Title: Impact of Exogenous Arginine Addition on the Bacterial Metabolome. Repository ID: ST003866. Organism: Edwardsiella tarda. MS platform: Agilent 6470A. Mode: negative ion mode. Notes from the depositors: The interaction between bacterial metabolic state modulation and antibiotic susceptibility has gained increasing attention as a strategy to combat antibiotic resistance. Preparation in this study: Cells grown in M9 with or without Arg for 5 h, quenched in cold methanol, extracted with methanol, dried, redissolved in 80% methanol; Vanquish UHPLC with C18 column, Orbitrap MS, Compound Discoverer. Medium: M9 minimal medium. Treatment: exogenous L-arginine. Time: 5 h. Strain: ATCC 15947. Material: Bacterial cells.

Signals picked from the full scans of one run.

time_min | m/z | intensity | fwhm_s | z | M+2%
5.64 | 339.988 | 8.1e5 | 4 | - | -
5.64 | 137.001 | 7.8e5 | 23 | - | -
5.64 | 536.182 | 7.7e5 | 2 | - | -
5.64 | 378.203 | 7.6e5 | 2 | - | -
5.64 | 182.045 | 7.6e5 | 5 | - | -
5.64 | 283.083 | 7.2e5 | 4 | - | -
5.64 | 405.214 | 6.7e5 | 4 | - | -
5.64 | 261.019 | 6.3e5 | 21 | - | -
5.64 | 348.192 | 6.1e5 | 4 | - | -
5.64 | 349.069 | 6.1e5 | 2 | - | -
5.64 | 376.967 | 5.9e5 | 4 | - | -
5.64 | 226.006 | 5.5e5 | 4 | - | -
5.64 | 112.998 | 4.8e5 | 3 | - | -
5.65 | 364.188 | 3.0e6 | 4 | 1 | -
5.65 | 380.180 | 2.3e6 | 5 | - | -
5.65 | 411.261 | 2.2e6 | 5 | - | -
5.65 | 339.121 | 1.9e6 | 5 | - | -
5.65 | 441.271 | 1.7e6 | 4 | - | -
5.65 | 686.374 | 1.4e6 | 4 | - | -
5.65 | 239.013 | 1.2e6 | 57 | - | -
5.65 | 164.034 | 1.1e6 | 7 | - | -
5.65 | 195.007 | 1.1e6 | 28 | - | -
5.65 | 631.368 | 9.4e5 | 3 | - | -
5.65 | 322.977 | 8.3e5 | 11 | - | -
5.65 | 374.208 | 7.6e5 | 7 | - | -
5.65 | 268.082 | 6.5e5 | 5 | - | -
5.65 | 550.251 | 5.2e5 | 2 | - | -
5.66 | 158.081 | 1.5e6 | 5 | - | -
5.66 | 234.983 | 1.3e6 | 7 | - | -
5.66 | 484.314 | 1.0e6 | 7 | - | -
5.66 | 583.296 | 8.2e5 | 2 | - | -
5.66 | 470.298 | 7.4e5 | 9 | - | -
5.66 | 631.219 | 7.1e5 | 2 | - | -
5.66 | 484.257 | 7.1e5 | 3 | - | -
5.66 | 391.198 | 6.8e5 | 6 | - | -
5.66 | 410.227 | 5.5e5 | 3 | - | -
5.67 | 155.070 | 2.3e6 | 5 | - | -
5.67 | 459.246 | 2.0e6 | 6 | - | -
5.67 | 174.055 | 2.0e6 | 4 | - | -
5.67 | 413.277 | 1.2e6 | 8 | - | -
5.67 | 431.193 | 1.1e6 | 4 | - | -
5.67 | 154.062 | 8.6e5 | 4 | - | -
5.67 | 528.303 | 6.9e5 | 14 | - | -
5.67 | 166.022 | 6.2e5 | 3 | - | -
5.67 | 508.313 | 5.9e5 | 2 | - | -
5.68 | 271.021 | 1.9e6 | 29 | - | -
5.68 | 181.050 | 1.6e6 | 4 | - | -
5.68 | 264.088 | 1.5e6 | 4 | - | -
5.68 | 334.177 | 1.4e6 | 5 | - | -
5.68 | 804.368 | 9.1e5 | 3 | 2 | -
5.68 | 787.459 | 8.8e5 | 3 | - | -
5.68 | 568.356 | 7.8e5 | 3 | - | -
5.68 | 130.086 | 7.6e5 | 4 | - | -
5.68 | 240.085 | 7.6e5 | 6 | - | -
5.68 | 491.251 | 6.8e5 | 3 | - | -
5.68 | 154.086 | 6.2e5 | 2 | - | -
5.68 | 522.235 | 5.7e5 | 3 | - | -
5.68 | 682.320 | 5.7e5 | 2 | - | -
5.68 | 192.066 | 5.6e5 | 3 | - | -
5.68 | 189.055 | 5.6e5 | 3 | - | -
5.68 | 187.097 | 5.0e5 | 8 | - | -
5.69 | 692.305 | 1.4e6 | 4 | - | -
5.69 | 662.317 | 1.1e6 | 4 | - | -
5.69 | 445.245 | 1.0e6 | 5 | - | -
5.69 | 118.029 | 9.2e5 | 5 | - | -
5.69 | 449.204 | 7.8e5 | 5 | - | -
5.69 | 719.290 | 7.7e5 | 3 | - | -
5.69 | 421.136 | 7.0e5 | 2 | - | -
5.69 | 541.335 | 6.8e5 | 7 | - | -
5.69 | 502.268 | 6.8e5 | 3 | - | -
5.69 | 575.320 | 6.3e5 | 2 | - | -
5.69 | 249.037 | 4.9e5 | 3 | - | -
5.69 | 435.225 | 4.9e5 | 2 | - | -
5.70 | 283.118 | 3.0e6 | 4 | - | -
5.70 | 375.131 | 1.6e6 | 5 | - | -
5.70 | 376.224 | 1.2e6 | 7 | - | -
5.70 | 243.088 | 1.1e6 | 7 | - | -
5.70 | 475.255 | 1.0e6 | 4 | - | -
5.70 | 341.089 | 8.4e5 | 3 | - | -
5.70 | 187.038 | 8.2e5 | 16 | - | -
5.70 | 199.097 | 7.9e5 | 5 | - | -
5.70 | 548.272 | 7.6e5 | 2 | - | -
5.70 | 843.427 | 7.4e5 | 2 | - | -
5.70 | 615.336 | 6.5e5 | 2 | - | -
5.70 | 658.240 | 6.0e5 | 2 | - | -
5.71 | 414.164 | 9.3e5 | 5 | - | -
5.71 | 204.066 | 9.1e5 | 4 | - | -
5.71 | 695.332 | 8.8e5 | 4 | - | -
5.71 | 327.109 | 8.5e5 | 3 | - | -
5.71 | 303.913 | 4.8e5 | 5 | - | -
5.72 | 195.063 | 3.1e6 | 4 | - | -
5.72 | 439.292 | 3.0e6 | 5 | 1 | -
5.72 | 174.997 | 2.5e6 | 19 | - | -
5.72 | 457.266 | 2.2e6 | 5 | - | -
5.72 | 796.371 | 2.0e6 | 4 | 2 | -
5.72 | 206.081 | 1.8e6 | 4 | - | -
5.72 | 159.044 | 1.6e6 | 4 | - | -
5.72 | 569.367 | 1.5e6 | 4 | - | -
5.72 | 224.998 | 1.5e6 | 27 | - | -
5.72 | 333.056 | 1.0e6 | 3 | - | -
5.72 | 345.037 | 9.9e5 | 31 | - | -
5.72 | 303.048 | 9.3e5 | 4 | - | -
5.72 | 540.340 | 9.2e5 | 4 | - | -
5.72 | 510.329 | 8.9e5 | 6 | - | -
5.72 | 590.319 | 8.7e5 | 3 | - | -
5.72 | 219.008 | 8.6e5 | 30 | - | -
5.72 | 231.123 | 8.4e5 | 5 | - | -
5.72 | 172.039 | 8.0e5 | 3 | - | -
5.72 | 263.051 | 7.4e5 | 3 | - | -
5.72 | 187.060 | 6.6e5 | 2 | - | -
5.72 | 1084.563 | 6.5e5 | 3 | - | -
5.72 | 221.023 | 5.7e5 | 19 | - | -
5.72 | 807.363 | 5.5e5 | 2 | - | -
5.72 | 140.995 | 5.0e5 | 5 | - | -
5.73 | 236.979 | 2.6e6 | 10 | - | -
5.73 | 331.021 | 2.4e6 | 48 | - | -
5.73 | 356.255 | 1.6e6 | 4 | - | -
5.73 | 542.319 | 1.2e6 | 10 | - | -
5.73 | 313.031 | 1.1e6 | 40 | - | -
5.73 | 514.288 | 1.0e6 | 3 | - | -
5.73 | 367.065 | 9.7e5 | 3 | - | -
5.73 | 437.970 | 6.5e5 | 7 | - | -
5.73 | 149.001 | 5.1e5 | 6 | - | -
5.74 | 441.308 | 1.8e6 | 5 | - | -
5.74 | 345.119 | 1.5e6 | 4 | - | -
5.74 | 205.028 | 1.2e6 | 36 | - | -
5.74 | 601.299 | 1.0e6 | 4 | - | -
5.74 | 225.074 | 8.5e5 | 3 | - | -
5.74 | 183.007 | 5.3e5 | 35 | - | -
5.75 | 471.282 | 2.7e6 | 5 | - | -
5.75 | 1076.063 | 2.4e6 | 4 | 2 | -
5.75 | 301.030 | 1.3e6 | 5 | - | -
5.75 | 866.359 | 1.2e6 | 4 | - | -
5.75 | 496.937 | 9.7e5 | 22 | - | -
5.75 | 194.082 | 8.2e5 | 2 | - | -
5.75 | 299.113 | 8.2e5 | 3 | - | -
5.75 | 498.329 | 8.0e5 | 4 | - | -
5.75 | 767.432 | 7.9e5 | 2 | - | -
5.75 | 1087.054 | 7.5e5 | 2 | 2 | -
5.75 | 267.046 | 7.3e5 | 3 | - | -
5.75 | 641.315 | 6.0e5 | 2 | - | -
5.75 | 427.292 | 5.9e5 | 7 | - | -
5.76 | 1019.867 | 1.5e6 | 5 | 2 | -
5.76 | 696.395 | 1.1e6 | 3 | - | -
5.76 | 166.013 | 8.7e5 | 4 | - | -
5.76 | 309.978 | 8.3e5 | 2 | - | -
5.76 | 485.297 | 7.8e5 | 4 | - | -
5.76 | 255.052 | 7.5e5 | 2 | - | -
5.76 | 1054.587 | 6.6e5 | 3 | - | -
5.76 | 155.011 | 6.3e5 | 22 | - | -
5.76 | 415.040 | 5.9e5 | 6 | - | -
5.77 | 154.991 | 2.9e6 | 28 | - | -
5.77 | 202.109 | 2.2e6 | 4 | - | -
5.77 | 317.114 | 1.5e6 | 8 | - | -
5.77 | 284.981 | 1.4e6 | 14 | - | -
5.77 | 198.982 | 1.2e6 | 19 | - | -
5.77 | 473.276 | 9.7e5 | 5 | - | -
5.78 | 232.097 | 1.9e6 | 5 | - | -
5.78 | 341.023 | 1.4e6 | 7 | - | -
5.78 | 159.102 | 1.1e6 | 4 | - | -
5.78 | 327.988 | 1.0e6 | 3 | - | -
5.78 | 115.075 | 1.0e6 | 3 | - | -
5.78 | 215.013 | 9.9e5 | 31 | - | -
5.78 | 491.250 | 9.8e5 | 4 | - | -
5.78 | 223.061 | 9.2e5 | 2 | - | -
5.78 | 538.361 | 8.3e5 | 4 | - | -
5.78 | 253.030 | 6.7e5 | 21 | - | -
5.79 | 228.993 | 1.8e6 | 10 | - | -
5.79 | 200.128 | 1.8e6 | 4 | - | -
5.79 | 169.007 | 1.7e6 | 19 | - | -
5.79 | 351.071 | 1.3e6 | 4 | - | -
5.79 | 164.034 | 1.3e6 | 4 | - | -
5.79 | 201.076 | 1.2e6 | 4 | - | -
5.79 | 641.388 | 1.1e6 | 5 | - | -
5.79 | 189.076 | 9.3e5 | 4 | - | -
5.79 | 390.239 | 6.2e5 | 4 | - | -
5.79 | 177.956 | 4.9e5 | 4 | - | -
5.80 | 684.337 | 1.5e6 | 4 | - | -
5.80 | 128.996 | 1.4e6 | 55 | - | -
5.80 | 246.983 | 1.0e6 | 21 | - | -
5.80 | 135.005 | 9.0e5 | 31 | - | -
5.80 | 181.050 | 8.1e5 | 4 | - | -
5.80 | 124.015 | 6.7e5 | 4 | - | -
5.80 | 239.096 | 6.0e5 | 11 | - | -
5.80 | 245.024 | 6.0e5 | 24 | - | -
5.80 | 137.023 | 5.1e5 | 3 | - | -
5.81 | 225.007 | 2.8e6 | 6 | - | -
5.81 | 363.028 | 2.0e6 | 40 | - | -
5.81 | 436.970 | 1.9e6 | 11 | - | -
5.81 | 303.026 | 1.7e6 | 32 | - | -
5.81 | 227.092 | 1.4e6 | 4 | - | -
5.81 | 482.975 | 9.9e5 | 3 | - | -
5.81 | 239.903 | 9.1e5 | 48 | - | -
5.81 | 1038.247 | 7.2e5 | 5 | - | -
5.81 | 1060.230 | 6.0e5 | 2 | - | -
5.82 | 147.005 | 8.5e5 | 29 | - | -
5.82 | 273.124 | 8.0e5 | 7 | - | -
5.82 | 328.903 | 7.8e5 | 6 | - | -
5.82 | 151.075 | 7.6e5 | 3 | - | -
5.82 | 519.282 | 7.6e5 | 4 | - | -
5.82 | 303.913 | 6.5e5 | 4 | - | -
5.82 | 261.851 | 5.5e5 | 4 | - | -
5.82 | 277.030 | 5.3e5 | 11 | - | -
5.82 | 195.024 | 4.8e5 | 4 | - | -
5.83 | 202.993 | 2.9e6 | 35 | - | -
5.83 | 190.928 | 2.5e6 | 58 | - | -
5.83 | 239.053 | 2.4e6 | 4 | - | -
5.83 | 261.036 | 2.2e6 | 7 | - | -
5.83 | 191.013 | 1.8e6 | 19 | - | -
5.83 | 302.984 | 1.3e6 | 5 | - | -
5.83 | 103.919 | 9.3e5 | 32 | - | -
5.83 | 592.334 | 9.0e5 | 2 | - | -
5.83 | 298.069 | 8.6e5 | 2 | - | -
5.83 | 255.114 | 7.1e5 | 5 | - | -
5.83 | 112.962 | 6.1e5 | 5 | - | -
5.83 | 133.065 | 6.1e5 | 3 | - | -
5.83 | 116.904 | 6.0e5 | 15 | - | -
5.84 | 177.055 | 2.6e6 | 6 | - | -
5.84 | 190.992 | 2.0e6 | 29 | - | -
5.84 | 329.022 | 1.4e6 | 40 | - | -
5.84 | 227.012 | 1.2e6 | 30 | - | -
5.84 | 487.292 | 1.2e6 | 4 | - | -
5.84 | 260.916 | 7.2e5 | 14 | - | -
5.84 | 231.123 | 7.2e5 | 3 | - | -
5.84 | 398.158 | 7.2e5 | 2 | - | -
5.84 | 620.295 | 7.1e5 | 7 | - | -
5.84 | 125.001 | 6.2e5 | 4 | - | -
5.85 | 152.996 | 2.1e6 | 39 | - | -
5.85 | 241.108 | 1.4e6 | 7 | - | -
5.85 | 236.090 | 1.3e6 | 3 | - | -
5.85 | 173.925 | 1.3e6 | 36 | - | -
5.85 | 225.897 | 6.9e5 | 43 | - | -
5.86 | 343.139 | 3.0e6 | 4 | - | -
5.86 | 304.986 | 2.6e6 | 46 | - | -
5.86 | 283.020 | 2.0e6 | 39 | - | -
5.86 | 297.134 | 1.9e6 | 4 | - | -
5.86 | 151.039 | 1.6e6 | 5 | - | -
5.86 | 149.060 | 1.0e6 | 5 | - | -
5.86 | 215.032 | 9.6e5 | 3 | - | -
5.86 | 1105.559 | 7.9e5 | 2 | - | -
5.86 | 210.982 | 7.3e5 | 35 | - | -
5.86 | 219.044 | 7.2e5 | 13 | - | -
5.86 | 186.055 | 7.1e5 | 2 | - | -
5.86 | 552.376 | 7.0e5 | 3 | - | -
5.87 | 210.999 | 2.9e6 | 23 | - | -
5.87 | 178.992 | 2.4e6 | 27 | - | -
5.87 | 287.032 | 2.2e6 | 22 | - | -
5.87 | 354.203 | 2.2e6 | 4 | - | -
5.87 | 253.010 | 2.1e6 | 39 | - | -
5.87 | 285.016 | 1.8e6 | 39 | - | -
5.87 | 166.991 | 1.8e6 | 18 | - | -
5.87 | 137.034 | 1.2e6 | 4 | - | -
5.87 | 383.034 | 8.2e5 | 29 | - | -
5.87 | 132.941 | 8.1e5 | 27 | - | -
5.87 | 243.123 | 7.5e5 | 3 | - | -
5.87 | 317.042 | 6.6e5 | 15 | - | -
5.87 | 461.203 | 6.6e5 | 2 | - | -
5.87 | 181.992 | 6.1e5 | 4 | - | -
5.87 | 365.887 | 5.6e5 | 6 | - | -
5.88 | 221.003 | 1.8e6 | 38 | - | -
5.88 | 243.005 | 1.5e6 | 41 | - | -
5.88 | 653.424 | 1.2e6 | 3 | - | -
5.88 | 132.989 | 1.1e6 | 45 | - | -
5.88 | 378.918 | 8.3e5 | 6 | - | -
5.88 | 237.113 | 7.9e5 | 4 | - | -
5.89 | 198.998 | 2.2e6 | 21 | - | -
5.89 | 271.067 | 2.0e6 | 4 | - | -
5.89 | 669.347 | 1.5e6 | 4 | - | -
5.89 | 245.139 | 1.3e6 | 6 | - | -
5.89 | 108.020 | 1.2e6 | 4 | - | -
5.89 | 168.029 | 8.9e5 | 3 | - | -
5.89 | 166.013 | 8.1e5 | 3 | - | -
5.90 | 377.047 | 3.0e6 | 4 | - | -
5.90 | 146.986 | 2.0e6 | 55 | - | -
5.90 | 155.070 | 1.9e6 | 4 | - | -
5.90 | 345.053 | 1.5e6 | 4 | - | -
5.90 | 193.008 | 1.4e6 | 18 | - | -
5.90 | 380.157 | 1.2e6 | 3 | - | -
5.90 | 201.112 | 1.2e6 | 3 | - | -
5.90 | 299.031 | 9.1e5 | 8 | - | -
5.90 | 162.981 | 6.3e5 | 6 | - | -
5.91 | 234.999 | 2.7e6 | 38 | - | -
5.91 | 315.027 | 2.0e6 | 31 | - | -
5.91 | 196.983 | 1.9e6 | 10 | - | -
5.91 | 164.996 | 1.8e6 | 40 | - | -
5.91 | 118.926 | 1.7e6 | 144 | - | -
5.91 | 395.034 | 1.7e6 | 36 | - | -
5.91 | 302.991 | 1.7e6 | 24 | - | -
5.91 | 260.980 | 1.6e6 | 7 | - | -
5.91 | 173.002 | 1.4e6 | 36 | - | -
5.91 | 249.015 | 1.3e6 | 35 | - | -
5.91 | 200.997 | 1.3e6 | 57 | - | -
5.91 | 213.014 | 1.0e6 | 30 | - | -
5.91 | 179.011 | 1.0e6 | 38 | - | -
5.91 | 173.024 | 9.6e5 | 3 | - | -
5.91 | 259.019 | 9.5e5 | 32 | - | -
5.91 | 301.047 | 9.4e5 | 20 | - | -
5.91 | 140.994 | 8.8e5 | 24 | - | -
5.91 | 413.042 | 8.6e5 | 3 | - | -
5.91 | 324.016 | 8.6e5 | 19 | - | -
5.91 | 181.007 | 8.1e5 | 21 | - | -
5.91 | 412.174 | 7.7e5 | 2 | - | -
5.91 | 373.032 | 6.6e5 | 25 | - | -
5.91 | 481.032 | 6.2e5 | 7 | - | -
5.92 | 348.050 | 2.4e6 | 4 | - | -
5.92 | 207.004 | 2.3e6 | 17 | - | -
5.92 | 219.004 | 2.2e6 | 29 | - | -
5.92 | 197.002 | 2.0e6 | 49 | - | -
5.92 | 319.038 | 1.9e6 | 26 | - | -
5.92 | 335.033 | 1.5e6 | 30 | - | -
5.92 | 185.002 | 1.5e6 | 27 | - | -
5.92 | 237.035 | 1.4e6 | 29 | - | -
5.92 | 295.019 | 1.4e6 | 51 | - | -
5.92 | 217.107 | 1.2e6 | 4 | - | -
5.92 | 151.000 | 9.4e5 | 4 | - | -
5.92 | 211.018 | 9.1e5 | 38 | - | -
5.92 | 411.189 | 9.0e5 | 4 | - | -
5.92 | 203.013 | 8.3e5 | 36 | - | -
5.92 | 357.037 | 6.8e5 | 18 | - | -
5.93 | 339.103 | 2.0e6 | 4 | - | -
5.93 | 193.084 | 1.9e6 | 4 | - | -
5.93 | 307.077 | 1.6e6 | 4 | - | -
5.93 | 347.032 | 1.4e6 | 37 | - | -
5.93 | 428.205 | 1.2e6 | 4 | - | -
5.93 | 269.041 | 9.5e5 | 21 | - | -
5.93 | 301.059 | 9.0e5 | 2 | - | -
5.93 | 368.981 | 7.3e5 | 12 | - | -
5.94 | 246.038 | 2.5e6 | 4 | - | -
5.94 | 208.095 | 2.5e6 | 5 | - | -
5.94 | 189.112 | 1.4e6 | 4 | - | -
5.94 | 331.036 | 1.4e6 | 7 | - | -
5.94 | 379.039 | 1.1e6 | 34 | - | -
5.94 | 122.032 | 8.8e5 | 5 | - | -
5.94 | 267.026 | 8.7e5 | 26 | - | -
5.94 | 693.381 | 8.5e5 | 2 | - | -
5.94 | 245.021 | 6.9e5 | 7 | - | -
5.95 | 212.997 | 2.8e6 | 41 | - | -
5.95 | 265.010 | 2.1e6 | 45 | - | -
5.95 | 256.059 | 1.6e6 | 3 | - | -
5.95 | 183.102 | 1.5e6 | 3 | - | -
5.95 | 322.088 | 1.5e6 | 5 | - | -
5.95 | 280.041 | 1.2e6 | 4 | - | -
5.95 | 322.976 | 9.3e5 | 13 | - | -
5.95 | 409.049 | 7.7e5 | 10 | - | -
5.95 | 222.950 | 7.4e5 | 25 | - | -
5.95 | 224.979 | 6.8e5 | 11 | - | -
5.96 | 562.288 | 2.3e6 | 4 | - | -
5.96 | 137.059 | 2.1e6 | 4 | - | -
5.97 | 173.117 | 1.3e6 | 4 | - | -
5.98 | 313.119 | 2.3e6 | 4 | - | -
5.98 | 329.042 | 6.9e5 | 7 | - | -
5.99 | 258.171 | 1.1e6 | 2 | - | -
6.00 | 604.244 | 2.1e6 | 4 | - | -
6.00 | 150.001 | 2.0e6 | 4 | - | -
6.00 | 247.020 | 1.6e6 | 15 | - | -
6.01 | 262.976 | 2.4e6 | 5 | - | -
6.01 | 521.262 | 2.0e6 | 4 | - | -
6.01 | 235.019 | 9.7e5 | 26 | - | -
6.01 | 338.874 | 8.3e5 | 29 | - | -
6.01 | 227.128 | 7.8e5 | 2 | - | -
6.01 | 112.962 | 6.2e5 | 7 | - | -
6.02 | 208.983 | 2.4e6 | 16 | - | -
6.02 | 267.967 | 1.4e6 | 3 | - | -
6.02 | 284.973 | 1.1e6 | 3 | - | -
6.02 | 194.982 | 1.0e6 | 2 | - | -
6.02 | 487.041 | 7.7e5 | 4 | - | -
6.03 | 222.999 | 3.1e6 | 43 | - | -
6.03 | 177.055 | 3.0e6 | 4 | - | -
6.03 | 445.031 | 2.1e6 | 40 | - | -
6.03 | 340.985 | 1.9e6 | 45 | - | -
6.03 | 477.037 | 1.5e6 | 41 | - | -
6.03 | 427.040 | 1.5e6 | 41 | - | -
6.03 | 181.086 | 1.2e6 | 3 | - | -
6.03 | 182.118 | 1.0e6 | 2 | - | -
6.03 | 465.036 | 9.4e5 | 61 | - | -
6.04 | 365.023 | 2.9e6 | 35 | - | -
6.04 | 159.101 | 1.3e6 | 6 | - | -
6.04 | 407.033 | 1.2e6 | 50 | - | -
6.04 | 501.018 | 1.1e6 | 61 | - | -
6.04 | 146.937 | 8.3e5 | 29 | - | -
6.04 | 393.036 | 6.9e5 | 7 | - | -
6.05 | 259.155 | 1.6e6 | 3 | - | -
6.05 | 192.928 | 1.4e6 | 77 | - | -
6.05 | 459.047 | 1.2e6 | 30 | - | -
6.05 | 449.277 | 1.1e6 | 2 | - | -
6.05 | 137.059 | 1.1e6 | 2 | - | -
6.05 | 533.025 | 9.1e5 | 17 | - | -
6.06 | 286.976 | 1.7e6 | 14 | - | -
6.06 | 145.086 | 1.6e6 | 4 | - | -
6.06 | 344.980 | 1.2e6 | 13 | - | -
6.06 | 367.039 | 1.1e6 | 26 | - | -
6.07 | 413.024 | 2.4e6 | 47 | - | -
6.07 | 261.015 | 1.5e6 | 40 | - | -
6.07 | 289.934 | 1.1e6 | 39 | - | -
6.07 | 193.951 | 1.1e6 | 39 | - | -
6.07 | 505.031 | 9.1e5 | 53 | - | -
6.07 | 439.040 | 8.9e5 | 24 | - | -
6.08 | 298.994 | 2.9e6 | 57 | - | -
6.08 | 260.996 | 2.6e6 | 30 | - | -
6.08 | 255.005 | 2.3e6 | 36 | - | -
